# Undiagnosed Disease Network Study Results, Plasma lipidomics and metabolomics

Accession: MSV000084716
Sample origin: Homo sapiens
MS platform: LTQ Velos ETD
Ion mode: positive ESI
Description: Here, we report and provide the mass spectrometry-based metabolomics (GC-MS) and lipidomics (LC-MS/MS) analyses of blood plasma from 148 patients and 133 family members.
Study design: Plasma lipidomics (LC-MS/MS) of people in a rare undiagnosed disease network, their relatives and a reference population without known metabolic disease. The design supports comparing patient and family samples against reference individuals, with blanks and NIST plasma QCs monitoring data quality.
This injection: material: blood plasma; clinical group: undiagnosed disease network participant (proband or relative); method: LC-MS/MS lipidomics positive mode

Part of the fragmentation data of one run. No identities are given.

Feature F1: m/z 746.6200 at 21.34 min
strong (>30%): 605.5542 184.0266
medium (5-30%): 728.6414 604.6426 603.6017 185.0280
weak (<5%): 727.8008

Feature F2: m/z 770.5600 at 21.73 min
strong (>30%): 629.5803
medium (5-30%): 710.5397 184.0380
weak (<5%): 711.5177 709.4958

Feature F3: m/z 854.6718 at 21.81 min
strong (>30%): 796.7317
medium (5-30%): 836.9168 822.7727 818.7379 795.6771 794.7174 769.7352 761.0300 671.6665 629.6809 520.4575 494.3961 183.9578
weak (<5%): 837.6813 836.2750 824.5739 812.4476 767.5295 757.3133 753.7161 737.2596 731.7428 713.7558 669.6726 661.7416 568.5044 566.6340 559.7762 550.4105 529.4196 526.2984 522.4882 490.4636 470.4719 386.8435 200.8682

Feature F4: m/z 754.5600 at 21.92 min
strong (>30%): 394.2173 393.2397 392.2782
medium (5-30%): 736.5457 363.2212 362.2172 361.2334
weak (<5%): 735.6453 734.9056 613.5069 295.3236 294.3237

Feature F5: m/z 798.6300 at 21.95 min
strong (>30%): 184.0317
medium (5-30%): 185.0245
weak (<5%): 780.7720 186.0405

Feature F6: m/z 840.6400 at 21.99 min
strong (>30%): 184.0246
medium (5-30%): 781.6693 186.0497 185.0592
weak (<5%): 782.6913 780.7680 657.5700 655.5819 556.4592 554.3853 526.4478 525.3699

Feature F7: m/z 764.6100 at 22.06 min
strong (>30%): 184.0349
medium (5-30%): 186.0773 185.0236
weak (<5%): 764.6091

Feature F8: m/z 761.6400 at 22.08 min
strong (>30%): 184.0331
medium (5-30%): 743.5809 186.0702 185.0567

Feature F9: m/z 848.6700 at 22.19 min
strong (>30%): 790.5932 789.5619 183.9996
medium (5-30%): 810.5525 788.4842 665.5477 415.1953
weak (<5%): 827.6592 819.4545 818.2209 811.5286 663.5586 655.4721 557.3565 523.4746 417.4747 397.2898 353.4333 237.1238

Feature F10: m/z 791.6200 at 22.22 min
strong (>30%): 185.0769 184.0733
medium (5-30%): 186.0777
weak (<5%): 187.0810 124.9998

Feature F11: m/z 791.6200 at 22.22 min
strong (>30%): 184.1023
medium (5-30%): 186.0903 185.0946
weak (<5%): 761.9730 524.4730 187.0499

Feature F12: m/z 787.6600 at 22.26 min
strong (>30%): 184.0584
medium (5-30%): 769.7416 185.0892
weak (<5%): 768.6285 186.1066

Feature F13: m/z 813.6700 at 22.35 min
strong (>30%): 184.0390
medium (5-30%): 795.6611 186.0921 185.0648
weak (<5%): 794.7274 754.6227 753.6724

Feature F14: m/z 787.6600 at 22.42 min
strong (>30%): 184.0366
medium (5-30%): 769.6904 186.0590 185.0375
weak (<5%): 768.9183

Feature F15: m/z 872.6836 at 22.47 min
strong (>30%): 814.7834 813.6479
medium (5-30%): 812.9950 790.6033 689.7191 184.1799
weak (<5%): 855.8488 855.0496 849.7228 843.1010 837.7139 836.6429 833.8845 810.9163 801.8828 797.9252 796.7974 780.5594 755.0154 687.7216 667.6824 588.3863 577.2474 550.3666 546.5193 492.5281

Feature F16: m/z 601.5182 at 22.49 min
strong (>30%): 545.4807 527.4810 509.4615 339.2830 319.2468 263.1903
medium (5-30%): 583.4971 517.5035 503.5142 489.3703 447.4832 433.4386 419.3513 337.2723 335.2586 321.2227 265.2178 247.2010 245.1824 163.1918 135.1425
weak (<5%): 565.6443 519.5496 505.4508 491.4436 475.4036 461.4600 429.4421 375.4003 317.2180 301.3076 277.2105 261.2496 175.1111 161.0978 149.0631

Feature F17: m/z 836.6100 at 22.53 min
strong (>30%): 653.5464 631.5656 184.0732 146.9818
medium (5-30%): 836.6124 777.5386 652.5905
weak (<5%): 776.5854 653.6568 651.5834 502.3281 497.2985 465.2376 263.2365 95.0853

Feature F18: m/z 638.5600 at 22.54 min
strong (>30%): 621.5352 603.5380
medium (5-30%): 620.7370 602.7363 341.2428 340.2567 339.2501 338.2558 337.2592
weak (<5%): 601.5683

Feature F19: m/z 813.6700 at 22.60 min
strong (>30%): 184.0022
medium (5-30%): 795.7198 755.6324 754.6189 185.0088
weak (<5%): 804.1678 796.6893 794.9948 783.7076 771.6159 753.7936 753.0986 730.6860 690.6634 689.6683 667.4557 628.5197 186.0715

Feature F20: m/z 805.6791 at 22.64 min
strong (>30%): 805.6735 184.0560
medium (5-30%): 787.6213
weak (<5%): 776.3508 761.5892 746.5946 745.6046 523.3797 421.4194 420.3188 184.8699

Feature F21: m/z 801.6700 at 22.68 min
strong (>30%): 184.0869
medium (5-30%): 783.7358 782.7729 186.0570 185.0742

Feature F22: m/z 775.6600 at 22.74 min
strong (>30%): 184.0682
medium (5-30%): 757.6872 186.0750 185.0789
weak (<5%): 756.8278 651.6125 650.6387

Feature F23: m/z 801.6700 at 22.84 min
strong (>30%): 184.0746
medium (5-30%): 783.7444 782.7561 759.5994 186.0685 185.0755
weak (<5%): 661.6182 414.2663

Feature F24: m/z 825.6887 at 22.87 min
strong (>30%): 766.6364 184.0819
medium (5-30%): 807.7231 765.6958
weak (<5%): 764.6247 642.6907 185.0740

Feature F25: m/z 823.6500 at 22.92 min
strong (>30%): 823.6559 764.5837 640.5918 184.0733
medium (5-30%): 763.5800 639.5885 638.5853 185.0770 146.9819
weak (<5%): 618.6052 600.5993 124.9997

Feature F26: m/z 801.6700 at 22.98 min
strong (>30%): 184.0979
medium (5-30%): 783.7740 782.8228 186.0795 185.0511

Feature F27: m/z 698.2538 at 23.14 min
strong (>30%): 299.0617 281.0512 239.0952 225.0431 221.0846 149.0450
medium (5-30%): 369.1224 355.0700 295.1034 207.0324 167.0556 147.0657
weak (<5%): 359.0289 341.0182 313.1138 285.0095 227.0227 209.0117

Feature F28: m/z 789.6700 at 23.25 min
strong (>30%): 184.0671
medium (5-30%): 771.7477 770.7097 186.1244 185.0751

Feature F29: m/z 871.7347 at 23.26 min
strong (>30%): 813.7665 812.8237 787.6768 268.1317
medium (5-30%): 855.1982 853.8579 852.8147 795.8024 754.6441 752.9206 689.6859 688.7202 685.8533 492.7598 277.1963 269.2467 251.2566 250.2309 184.0848
weak (<5%): 730.8022 617.6103 571.3394 566.7088 505.5353 468.3411 307.3201

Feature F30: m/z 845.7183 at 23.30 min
strong (>30%): 184.0731
medium (5-30%): 268.1305 185.0763 104.1067
weak (<5%): 819.6116 763.8809 753.2984 705.4726 674.6840 555.7594 555.0526 413.0640 387.4052 352.9657 273.0636 155.8094 154.0238 90.9484
